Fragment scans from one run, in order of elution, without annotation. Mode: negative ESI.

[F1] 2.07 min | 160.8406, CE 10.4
# m/z (Th)|Int.
103.0388|1.00
160.8389|0.74
116.9864|0.23
149.0052|0.12
117.9733|0.12
143.8662|0.11
116.9543|0.11
129.8380|0.10
100.9550|0.10
119.0515|0.09
142.8697|0.08
118.0300|0.06
129.8707|0.06
143.8532|0.06
136.9149|0.05

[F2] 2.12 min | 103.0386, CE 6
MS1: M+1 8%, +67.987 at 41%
# m/z (Th)|Int.
103.0620|1.00
102.9340|0.76

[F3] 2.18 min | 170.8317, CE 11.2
# m/z (Th)|Int.
170.8308|1.00
134.8655|0.38
103.0272|0.31
131.0820|0.27
103.0377|0.21
152.9044|0.20
104.9791|0.18
126.9423|0.16
109.9054|0.15
134.9055|0.13
126.8658|0.12
136.9312|0.08
131.0676|0.07
136.8532|0.03
138.0090|0.03
136.8620|0.03
154.9250|0.03
130.9680|0.02
130.9459|0.02

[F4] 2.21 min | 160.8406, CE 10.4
# m/z (Th)|Int.
117.9890|1.00
101.0213|0.59
118.0312|0.37
127.8539|0.36
103.0366|0.34
118.9962|0.34
143.8590|0.27
103.0262|0.25
120.9335|0.17
118.0082|0.15
142.9821|0.14

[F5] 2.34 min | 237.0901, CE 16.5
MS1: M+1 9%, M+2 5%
# m/z (Th)|Int.
237.0898|1.00
147.9126|0.09
193.0646|0.08
152.8775|0.05
178.8941|0.05
106.9758|0.05
193.0352|0.05
148.9432|0.04
150.9169|0.03
150.8920|0.03
138.9064|0.03
180.9212|0.03
108.9401|0.02
163.0295|0.02
165.0257|0.02
135.9997|0.02
170.8932|0.02
103.0547|0.02
170.9915|0.02
170.8575|0.02
117.0504|0.02
203.8273|0.02
167.1456|0.01
198.8591|0.01
207.0852|0.01
118.0422|0.01
151.8683|0.01

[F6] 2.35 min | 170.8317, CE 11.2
# m/z (Th)|Int.
170.8279|1.00
136.8586|0.50
141.8394|0.30
130.9619|0.27
116.9694|0.21
154.9477|0.17
154.9035|0.16
134.8652|0.14
103.0368|0.14
128.8796|0.12
136.8375|0.12
137.0738|0.11
129.0496|0.07
127.1028|0.05
126.8832|0.03
130.9872|0.02

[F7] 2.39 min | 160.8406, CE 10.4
# m/z (Th)|Int.
160.8415|1.00
118.9932|0.10
137.0195|0.08
120.0456|0.07

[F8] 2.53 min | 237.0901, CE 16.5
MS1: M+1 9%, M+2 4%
# m/z (Th)|Int.
237.0879|1.00
177.0482|0.09
180.9534|0.08
104.9970|0.06
106.9826|0.06
123.8968|0.06
202.0243|0.05
170.8934|0.04
162.9987|0.04
208.0523|0.04
193.0443|0.04
207.0485|0.04
102.9564|0.04
193.0682|0.04
209.0777|0.03
166.8521|0.03
180.9154|0.03
153.0383|0.03
117.9733|0.03
116.9129|0.03
219.8464|0.02
166.8675|0.02
129.8697|0.02
136.9353|0.02
206.0720|0.02
168.9917|0.02
174.8824|0.02
148.8619|0.01
174.8330|0.01
183.8579|0.01
194.8579|0.01
101.9335|0.01
207.0786|0.01
120.0092|0.01

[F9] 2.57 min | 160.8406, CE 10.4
# m/z (Th)|Int.
160.8405|1.00
118.0309|0.57
106.0031|0.26
143.8662|0.20
120.9341|0.18
125.8608|0.17
143.8411|0.15
116.9038|0.12
127.0596|0.03

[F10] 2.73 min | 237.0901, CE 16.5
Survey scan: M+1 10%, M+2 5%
# m/z (Th)|Int.
237.0886|1.00
106.9814|0.14
108.9767|0.07
150.9062|0.05
201.7618|0.05
174.8573|0.04
136.9334|0.04
160.8298|0.04
170.8819|0.04
102.9435|0.04
146.9059|0.04
104.9469|0.04
151.8978|0.03
193.0588|0.03
149.9057|0.03
166.8644|0.03
193.9064|0.03
138.0058|0.03
207.0836|0.03
169.8631|0.02
109.8964|0.02
180.9140|0.02
127.8637|0.01
192.8779|0.01
133.9568|0.01
221.8438|0.01
200.8675|0.01
191.9043|0.01
181.0920|0.01

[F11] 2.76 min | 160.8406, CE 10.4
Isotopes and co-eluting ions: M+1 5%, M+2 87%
# m/z (Th)|Int.
160.8400|1.00
120.9324|0.29
143.8537|0.21
119.0156|0.10

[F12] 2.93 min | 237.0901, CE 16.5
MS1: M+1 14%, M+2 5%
# m/z (Th)|Int.
237.0890|1.00
106.9782|0.06
208.0822|0.05
151.0094|0.05
115.9853|0.04
107.9862|0.03
220.8867|0.03
154.9172|0.03
193.0600|0.02
131.8978|0.02
147.8914|0.02
147.9501|0.02
150.9134|0.02
124.9297|0.02
219.8309|0.02
176.8559|0.02
198.8228|0.02
194.8480|0.02
168.8288|0.02
218.8627|0.02
120.9338|0.02
103.9432|0.02
207.0786|0.01
201.8236|0.01
149.9091|0.01
103.0084|0.01
180.9178|0.01
163.8263|0.01
216.8582|0.01
146.9058|0.01
176.8948|0.01
101.9404|0.01
115.9998|0.01
220.8595|0.01
170.8891|0.01
181.1342|0.01

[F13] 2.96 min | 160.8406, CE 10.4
# m/z (Th)|Int.
160.8420|1.00
118.8640|0.42
118.0308|0.23
144.8787|0.09
136.9146|0.06
129.8487|0.06
143.8620|0.03

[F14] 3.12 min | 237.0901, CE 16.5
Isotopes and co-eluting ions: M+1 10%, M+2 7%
# m/z (Th)|Int.
237.0882|1.00
106.9825|0.12
201.8270|0.07
147.8990|0.06
190.9940|0.06
193.0640|0.05
220.8967|0.05
150.9144|0.05
170.8618|0.04
101.9361|0.04
165.0868|0.04
132.9356|0.04
136.8476|0.04
207.0781|0.02
166.8664|0.02
151.9710|0.02
176.9318|0.02
136.9149|0.02
192.9910|0.02
198.8493|0.02
219.8387|0.02
191.9689|0.02
216.9655|0.02
134.8611|0.02
190.0372|0.01
154.0224|0.01
170.8946|0.01
199.8276|0.01
235.2726|0.01
216.9903|0.01
147.8781|0.01
104.0060|0.01
178.8964|0.01
202.8277|0.01

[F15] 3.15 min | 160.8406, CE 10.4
# m/z (Th)|Int.
160.8385|1.00
143.8659|0.60
145.8821|0.35
117.9584|0.28
144.8997|0.24

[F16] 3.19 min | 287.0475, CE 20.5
# m/z (Th)|Int.
132.0276|1.00
133.0238|0.10
114.9983|0.08
172.0076|0.08
114.0210|0.08
132.9874|0.05
115.0258|0.04
154.0095|0.04
137.8885|0.04
185.9268|0.04
169.0646|0.03
170.8950|0.03

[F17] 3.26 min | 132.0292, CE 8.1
# m/z (Th)|Int.
132.0298|1.00
115.0044|0.65

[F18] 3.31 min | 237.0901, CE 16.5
# m/z (Th)|Int.
237.0892|1.00
106.9598|0.10
208.9369|0.06
183.8342|0.06
108.9767|0.06
147.8743|0.05
194.0783|0.04
170.8882|0.04
180.9194|0.04
164.9514|0.04
170.8618|0.03
107.8924|0.03
136.9353|0.03
151.8980|0.03
119.0498|0.03
207.0784|0.03
149.9050|0.03
150.9128|0.03
203.8199|0.03
200.8431|0.03
127.8513|0.02
149.8878|0.02
136.9230|0.02
138.8570|0.02
152.0955|0.02
195.9583|0.02
201.8322|0.01

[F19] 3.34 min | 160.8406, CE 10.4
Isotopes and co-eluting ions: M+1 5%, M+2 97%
# m/z (Th)|Int.
129.8381|1.00
129.8538|0.75
117.9705|0.43
143.8662|0.30
118.9947|0.20

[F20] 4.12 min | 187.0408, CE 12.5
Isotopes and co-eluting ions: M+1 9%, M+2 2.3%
# m/z (Th)|Int.
115.0179|1.00
187.0416|0.52
117.0227|0.05
118.9851|0.03

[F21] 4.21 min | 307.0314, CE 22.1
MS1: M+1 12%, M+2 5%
# m/z (Th)|Int.
214.9857|1.00
217.0003|0.54
142.9988|0.41
128.9869|0.20
200.9730|0.13
200.9346|0.08
215.9823|0.07
145.0964|0.06
218.9687|0.06
144.9755|0.06
143.9915|0.05
212.9469|0.05
125.9633|0.05
140.9906|0.05
120.0041|0.05
130.9630|0.04
212.9629|0.04

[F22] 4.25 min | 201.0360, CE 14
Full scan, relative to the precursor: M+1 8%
# m/z (Th)|Int.
164.8343|1.00
166.8324|0.79
187.9862|0.27
187.9694|0.23
188.9977|0.13
127.0169|0.10
130.9941|0.09
128.8875|0.08
131.0150|0.07
187.9264|0.07
163.8355|0.07
129.0217|0.06
112.9998|0.06
110.9996|0.06
147.8824|0.05
116.0073|0.04
201.0353|0.04
163.8073|0.04

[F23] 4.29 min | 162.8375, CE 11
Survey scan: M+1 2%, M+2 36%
# m/z (Th)|Int.
162.8365|1.00
146.9599|0.37

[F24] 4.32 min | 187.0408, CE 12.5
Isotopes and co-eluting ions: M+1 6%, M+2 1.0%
# m/z (Th)|Int.
115.0196|1.00
187.0418|0.39
114.0256|0.04
116.0168|0.04

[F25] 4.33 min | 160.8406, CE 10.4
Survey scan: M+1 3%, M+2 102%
# m/z (Th)|Int.
160.8414|1.00
124.8899|0.18
118.0037|0.16
123.9990|0.09

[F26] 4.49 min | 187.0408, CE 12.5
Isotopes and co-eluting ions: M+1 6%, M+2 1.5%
# m/z (Th)|Int.
115.0182|1.00
187.0409|0.45
116.0187|0.07
166.9589|0.04

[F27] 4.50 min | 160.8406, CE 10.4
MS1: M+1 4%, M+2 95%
# m/z (Th)|Int.
160.8417|1.00
119.0153|0.39
133.9967|0.26
116.0035|0.25
124.8942|0.22

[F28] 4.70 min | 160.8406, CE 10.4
# m/z (Th)|Int.
160.8410|1.00
118.9197|0.13
129.8458|0.04
143.8578|0.03

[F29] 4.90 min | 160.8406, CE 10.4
# m/z (Th)|Int.
160.8406|1.00
116.9619|0.20
103.0331|0.17
118.0300|0.16
125.8811|0.14
116.8828|0.10

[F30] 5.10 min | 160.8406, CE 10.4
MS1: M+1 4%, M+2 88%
# m/z (Th)|Int.
160.8427|1.00
116.9965|0.32
129.8558|0.05
159.0615|0.04

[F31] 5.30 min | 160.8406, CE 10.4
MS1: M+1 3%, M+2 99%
# m/z (Th)|Int.
160.8401|1.00
116.9394|0.43
145.8912|0.31
118.0035|0.29
118.0300|0.15
129.8598|0.14

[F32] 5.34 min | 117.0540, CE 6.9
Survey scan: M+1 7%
# m/z (Th)|Int.
117.0517|1.00
116.9910|0.21
117.0307|0.16

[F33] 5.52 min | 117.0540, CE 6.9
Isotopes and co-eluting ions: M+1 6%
# m/z (Th)|Int.
117.0510|1.00

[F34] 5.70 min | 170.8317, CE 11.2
# m/z (Th)|Int.
154.9146|1.00
134.8491|0.78
129.0302|0.68
170.8329|0.59
138.9063|0.42
136.9152|0.36
134.8651|0.27
136.8394|0.21
154.9464|0.21
162.8473|0.19
131.0818|0.12

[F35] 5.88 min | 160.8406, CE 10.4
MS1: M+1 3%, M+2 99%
# m/z (Th)|Int.
123.0760|1.00
116.9868|0.39
108.0480|0.37
145.8820|0.26
118.0414|0.06

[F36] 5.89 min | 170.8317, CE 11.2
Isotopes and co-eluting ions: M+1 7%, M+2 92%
# m/z (Th)|Int.
170.8325|1.00
104.9789|0.21
127.0166|0.21
143.0344|0.12
136.9312|0.08
152.9211|0.07

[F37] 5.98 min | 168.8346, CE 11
# m/z (Th)|Int.
168.8358|1.00
134.8413|0.39
134.8686|0.15
134.9099|0.09

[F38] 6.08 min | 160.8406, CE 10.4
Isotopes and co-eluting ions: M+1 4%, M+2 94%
# m/z (Th)|Int.
160.8409|1.00
143.8448|0.61
116.9853|0.43
118.0268|0.40
117.0296|0.08

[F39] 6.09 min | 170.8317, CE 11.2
# m/z (Th)|Int.
170.8334|1.00
102.9928|0.33
144.9416|0.27
138.8283|0.15
104.9963|0.07

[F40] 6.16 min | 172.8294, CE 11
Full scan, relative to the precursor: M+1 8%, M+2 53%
# m/z (Th)|Int.
130.9644|1.00
172.8296|0.60
130.9454|0.26
114.0172|0.22
139.8642|0.15
117.0223|0.15
128.9310|0.12
154.9473|0.11
146.9610|0.07
119.0148|0.07

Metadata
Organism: Homo sapiens
Instrument: Agilent 6550 QTOF
Material: follicular fluid
Method: HILIC negative mode
Sample: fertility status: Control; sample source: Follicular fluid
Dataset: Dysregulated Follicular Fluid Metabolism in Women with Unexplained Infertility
